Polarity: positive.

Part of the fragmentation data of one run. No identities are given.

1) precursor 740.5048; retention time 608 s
117.091:2 175.135:2 177.122:1 186.123:1 233.179:1 325.218:2 467.306:1 720.827:1 736.730:1 737.502:2 738.519:5 738.855:5 738.988:2 740.506:100

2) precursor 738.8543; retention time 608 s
101.094:38 117.091:47 244.165:34 429.268:33 451.288:34 466.301:33 496.332:35 563.389:37 679.454:36 735.521:82 735.779:40 735.830:100 736.171:57 738.853:83

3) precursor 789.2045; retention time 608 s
175.130:5 438.294:6 497.355:5 737.517:5 740.836:8 754.842:6 770.862:5 785.209:8 785.540:10 785.965:5 786.877:6 787.191:6 787.556:27 789.207:100

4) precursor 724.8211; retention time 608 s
117.088:11 447.292:12 685.436:100 686.442:51 687.439:9 706.152:9 706.816:15 720.824:29 721.160:95 721.495:82 721.833:38 722.163:12 722.498:10 724.823:64

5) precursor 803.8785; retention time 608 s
157.126:4 438.292:5 493.999:4 670.942:4 671.459:4 712.506:5 749.516:4 800.063:5 800.210:4 801.066:4 801.654:6 801.886:12 802.240:5 803.879:100

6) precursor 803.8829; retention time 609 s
175.132:3 273.185:4 438.299:6 507.311:3 725.153:3 740.504:3 799.552:4 799.873:5 800.070:4 800.580:5 801.227:5 801.562:5 802.229:11 803.882:100

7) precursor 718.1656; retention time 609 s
117.088:15 325.218:14 445.284:14 466.293:18 467.310:23 495.314:15 496.326:17 563.374:13 604.403:15 714.974:15 715.486:64 715.816:100 716.146:70 716.476:23

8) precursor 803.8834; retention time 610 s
175.134:3 505.333:3 562.371:5 593.401:3 726.165:4 740.502:5 754.847:4 799.548:3 800.634:3 801.535:4 801.632:4 801.899:5 802.221:10 803.882:100

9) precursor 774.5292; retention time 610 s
402.255:6 424.276:6 540.362:8 576.394:7 721.156:6 755.508:24 770.185:17 770.519:42 770.861:35 771.044:11 771.543:7 772.204:8 772.536:8 774.528:100

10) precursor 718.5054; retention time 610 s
99.078:23 117.092:39 215.143:23 247.835:30 267.180:40 273.188:24 305.869:25 331.208:19 715.481:100 715.815:100 716.149:64 716.486:50 716.737:20 716.817:19

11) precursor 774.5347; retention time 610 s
564.392:4 720.818:5 725.496:6 754.840:5 755.186:6 755.513:5 770.168:5 770.521:24 770.861:25 771.051:9 771.192:6 771.884:6 772.173:7 774.527:100

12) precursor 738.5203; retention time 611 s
157.103:45 215.147:42 244.166:38 267.178:45 525.350:38 563.374:84 621.425:88 665.450:46 679.458:42 735.499:90 735.839:80 736.496:100 736.747:57 738.514:50

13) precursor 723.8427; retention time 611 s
115.073:11 117.090:10 175.133:14 439.211:10 679.462:10 685.438:32 686.448:30 720.496:9 720.824:100 721.157:50 721.225:10 721.497:30 721.826:15 722.168:13

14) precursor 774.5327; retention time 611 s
244.167:8 678.494:6 725.846:7 735.491:6 754.847:16 755.186:20 755.514:7 770.525:24 770.870:16 771.181:7 771.523:6 772.540:12 772.868:9 774.526:100

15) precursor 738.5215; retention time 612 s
117.091:69 175.135:64 306.209:53 325.222:72 496.328:74 554.365:64 554.866:51 621.414:62 735.165:57 735.497:70 735.832:74 736.178:56 736.488:68 738.517:100

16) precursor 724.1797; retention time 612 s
244.165:24 286.858:43 505.339:30 563.378:34 679.464:32 680.445:24 685.433:85 686.452:25 720.478:26 720.825:98 721.037:25 721.162:100 721.494:80 721.832:24

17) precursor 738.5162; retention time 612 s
99.082:67 115.075:38 117.091:72 175.134:38 438.284:56 447.304:37 505.331:38 735.494:100 735.852:82 736.170:79 736.492:56 736.763:49 736.993:79 738.511:39

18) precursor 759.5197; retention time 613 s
325.228:8 706.476:7 706.819:10 740.180:12 740.487:10 740.845:11 755.518:92 755.850:100 756.035:13 756.187:37 756.521:18 757.036:9 757.523:11 759.519:65

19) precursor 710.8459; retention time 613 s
99.078:10 108.084:14 117.089:27 159.141:13 175.138:11 233.115:10 505.336:13 706.815:24 706.875:16 707.150:100 707.490:40 707.821:29 708.153:12 708.474:10

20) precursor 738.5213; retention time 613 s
99.079:50 117.091:62 186.126:63 267.175:58 563.380:50 583.894:53 621.410:55 733.178:74 734.822:60 735.161:100 735.505:58 735.823:50 736.735:57 738.530:61

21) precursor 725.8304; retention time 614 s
117.090:1 157.123:1 273.186:1 305.868:1 325.218:1 387.234:1 467.310:2 563.374:2 679.464:2 685.440:3 723.490:2 723.739:2 724.173:4 725.830:100

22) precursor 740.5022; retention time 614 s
81.031:2 305.873:2 340.229:1 375.235:2 389.254:1 409.267:1 438.796:1 496.330:2 736.750:1 737.493:2 738.519:7 738.857:5 738.907:1 740.506:100

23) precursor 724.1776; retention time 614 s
117.089:45 175.133:37 233.175:54 267.178:51 344.901:42 447.288:38 496.324:40 679.457:70 685.431:100 720.820:55 721.147:59 721.497:58 721.813:37 724.175:76

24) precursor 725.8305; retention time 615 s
115.076:1 117.089:3 175.131:1 244.165:1 267.178:1 286.861:1 305.872:2 503.321:1 685.434:2 686.435:2 723.516:1 723.857:2 724.183:3 725.830:100

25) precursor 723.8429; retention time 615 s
186.128:24 215.148:32 247.828:45 326.220:24 438.281:29 467.307:48 583.414:34 679.456:27 685.430:50 686.443:37 720.162:28 720.825:100 721.161:74 721.494:36

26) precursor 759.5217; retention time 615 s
99.079:9 525.352:15 706.478:9 707.167:13 740.168:25 740.502:15 755.019:8 755.178:19 755.513:75 755.843:57 756.181:50 756.519:18 757.848:11 759.519:100

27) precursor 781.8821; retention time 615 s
117.093:19 175.131:14 273.186:24 725.495:81 725.831:100 726.165:63 726.509:24 726.843:21 754.865:16 778.527:37 778.861:21 779.547:23 779.860:19 780.196:14

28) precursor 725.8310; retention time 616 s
115.075:1 117.090:1 215.144:1 247.828:1 267.176:2 325.221:2 409.263:1 467.307:1 679.462:1 685.434:1 723.499:2 723.845:3 724.178:3 725.830:100

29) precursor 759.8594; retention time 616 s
117.097:10 157.120:10 175.134:11 438.281:12 740.837:10 741.507:8 755.847:28 756.189:18 756.534:12 757.539:16 757.876:11 757.998:10 758.207:15 759.855:100

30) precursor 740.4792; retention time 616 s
157.118:25 233.176:29 320.890:22 359.245:20 371.235:20 460.296:25 466.301:23 547.377:21 554.878:21 583.896:21 736.742:33 737.496:28 738.517:100 738.852:52

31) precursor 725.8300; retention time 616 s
99.079:1 117.089:2 157.123:1 186.125:1 233.175:1 267.179:1 325.222:2 438.289:1 505.335:2 685.436:2 723.841:2 723.988:1 724.179:4 725.831:100

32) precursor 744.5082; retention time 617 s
99.079:3 117.089:4 725.491:7 725.835:6 740.175:7 740.509:70 740.582:4 740.840:100 741.172:63 741.512:28 741.849:7 742.172:5 744.501:8

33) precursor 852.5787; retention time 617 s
294.995:13 398.928:10 445.288:11 519.672:10 558.374:9 725.825:10 740.168:11 804.202:19 813.482:10 849.058:10 850.313:11 850.589:15 850.931:25 852.581:100

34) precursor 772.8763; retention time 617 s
117.093:19 345.202:16 725.492:23 725.824:19 754.007:17 768.837:27 769.185:48 769.518:71 769.857:100 770.191:94 770.531:27 771.055:24 771.224:20 772.875:51

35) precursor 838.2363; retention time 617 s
173.075:21 466.813:18 721.481:19 725.831:17 774.534:17 789.210:22 818.211:21 819.565:18 834.590:21 834.698:23 835.568:19 836.254:25 836.577:18 838.242:100

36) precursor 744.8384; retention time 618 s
409.772:6 725.497:14 725.837:10 726.162:18 726.503:6 740.506:7 740.840:67 741.018:6 741.172:100 741.510:70 741.842:17 742.172:10 742.547:7 744.836:36

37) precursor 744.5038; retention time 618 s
725.842:4 726.166:4 740.177:5 740.508:65 740.839:100 741.174:57 741.513:27 741.846:5 742.515:4 744.508:26

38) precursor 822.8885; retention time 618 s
233.175:14 389.254:21 402.758:13 726.162:17 774.203:18 774.899:13 803.877:27 818.551:64 818.897:85 819.073:14 819.221:46 819.563:33 820.562:18 822.895:100

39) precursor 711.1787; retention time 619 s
108.083:42 115.074:42 176.795:19 233.174:46 235.160:21 368.261:20 467.294:21 514.350:34 679.471:20 692.358:43 703.975:21 708.488:30 708.532:23 709.488:100

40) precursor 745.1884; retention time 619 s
99.081:17 137.110:20 437.279:20 725.494:42 725.838:35 726.172:17 740.505:16 741.179:100 741.526:62 741.834:26 742.185:24 743.167:19 743.501:19 745.182:71

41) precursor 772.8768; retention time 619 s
99.079:18 117.088:19 598.893:22 607.024:20 725.831:27 768.866:26 769.183:100 769.524:97 769.846:79 770.072:23 770.196:30 770.448:18 770.509:25 772.868:56

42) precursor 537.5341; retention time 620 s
181.091:8 203.045:9 253.118:7 281.294:13 282.281:100 283.280:38 294.799:8 299.306:26 301.296:7 369.156:8 479.355:7 535.250:7 535.334:7 537.539:54

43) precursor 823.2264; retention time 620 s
228.155:7 512.316:7 534.357:8 725.513:11 769.523:7 803.893:13 818.887:9 819.231:27 819.555:24 819.898:13 820.565:7 821.336:7 821.566:15 823.227:100

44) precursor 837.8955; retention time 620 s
115.962:8 223.010:9 686.177:9 726.165:11 788.858:12 789.554:12 833.905:12 834.595:12 835.073:9 835.593:21 835.918:14 836.094:16 836.252:12 837.905:100

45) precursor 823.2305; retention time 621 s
101.082:7 432.293:10 725.505:9 725.829:8 727.510:8 759.848:15 811.894:10 818.540:10 818.880:22 819.219:18 819.266:11 819.575:13 821.588:9 823.223:100

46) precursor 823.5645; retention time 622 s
177.127:7 211.099:7 291.095:6 426.963:7 487.323:8 726.842:7 774.169:8 774.521:15 804.558:9 820.094:7 821.243:10 821.571:11 821.891:14 823.560:100

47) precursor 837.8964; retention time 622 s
419.206:6 513.006:4 725.476:7 725.833:5 741.744:5 759.509:5 779.883:6 833.580:15 833.894:7 834.546:5 835.591:9 835.928:7 836.233:7 837.904:100

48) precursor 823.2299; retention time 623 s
173.077:10 424.775:10 453.270:8 726.175:8 774.867:7 803.539:14 803.851:8 818.873:11 819.232:13 820.096:12 820.579:8 821.200:11 821.594:12 823.227:100

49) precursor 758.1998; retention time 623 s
157.123:22 233.179:24 489.319:35 495.324:21 619.397:19 725.001:22 754.535:36 754.845:100 755.043:34 755.178:31 755.514:91 755.854:40 756.678:19 758.202:19

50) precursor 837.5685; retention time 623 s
117.092:7 173.077:8 322.737:9 351.227:8 467.998:7 682.132:8 729.259:9 833.579:8 834.234:8 834.561:8 835.095:12 835.597:8 835.904:11 837.570:100

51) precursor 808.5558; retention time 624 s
251.171:5 371.243:4 674.451:4 759.527:8 788.877:6 804.226:13 804.553:15 804.884:16 805.216:11 805.568:8 806.568:13 806.873:5 806.917:9 808.550:100

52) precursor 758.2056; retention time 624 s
157.120:24 247.841:25 305.879:23 438.285:29 524.356:25 726.485:28 735.152:28 754.520:35 754.848:100 755.182:47 755.524:54 755.848:31 756.050:32 758.198:33

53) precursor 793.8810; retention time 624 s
734.823:13 740.158:17 740.508:14 774.552:14 774.847:11 775.522:12 789.530:38 789.874:100 790.202:69 790.537:25 791.030:16 791.546:23 792.230:14 793.878:84

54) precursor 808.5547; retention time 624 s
725.835:5 757.536:5 759.504:5 759.844:5 760.189:13 788.863:10 789.201:9 804.214:16 804.556:13 804.879:9 805.560:6 806.564:23 806.897:12 808.554:100

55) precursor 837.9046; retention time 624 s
273.184:5 365.989:4 495.835:4 519.838:5 759.524:6 774.860:6 789.206:5 807.544:4 809.216:5 834.581:4 835.073:5 835.918:4 836.258:11 837.904:100

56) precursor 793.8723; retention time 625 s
117.098:15 725.824:16 740.171:15 774.177:15 774.538:27 774.881:14 775.185:15 789.542:20 789.872:100 790.068:13 790.214:82 790.547:29 791.860:13 793.865:84

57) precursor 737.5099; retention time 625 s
187.126:32 233.178:36 267.173:32 559.528:25 561.359:32 612.923:25 692.708:29 718.475:28 733.501:31 734.541:25 734.835:73 735.153:100 735.498:67 735.841:41

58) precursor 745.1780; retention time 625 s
115.078:5 117.089:4 302.204:3 496.326:5 725.484:5 725.827:12 726.161:5 726.505:4 741.175:11 741.510:10 742.838:4 743.181:5 743.523:10 745.176:100

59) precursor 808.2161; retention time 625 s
665.470:7 670.452:5 726.501:7 743.037:8 789.185:8 803.560:7 804.216:24 804.541:13 805.225:8 805.462:7 805.573:13 805.874:8 806.568:14 808.214:100

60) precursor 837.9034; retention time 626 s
117.092:6 489.336:7 725.483:7 726.172:7 737.512:6 753.496:6 759.511:6 779.191:7 834.634:7 835.600:17 835.904:8 835.953:7 836.098:8 837.902:100
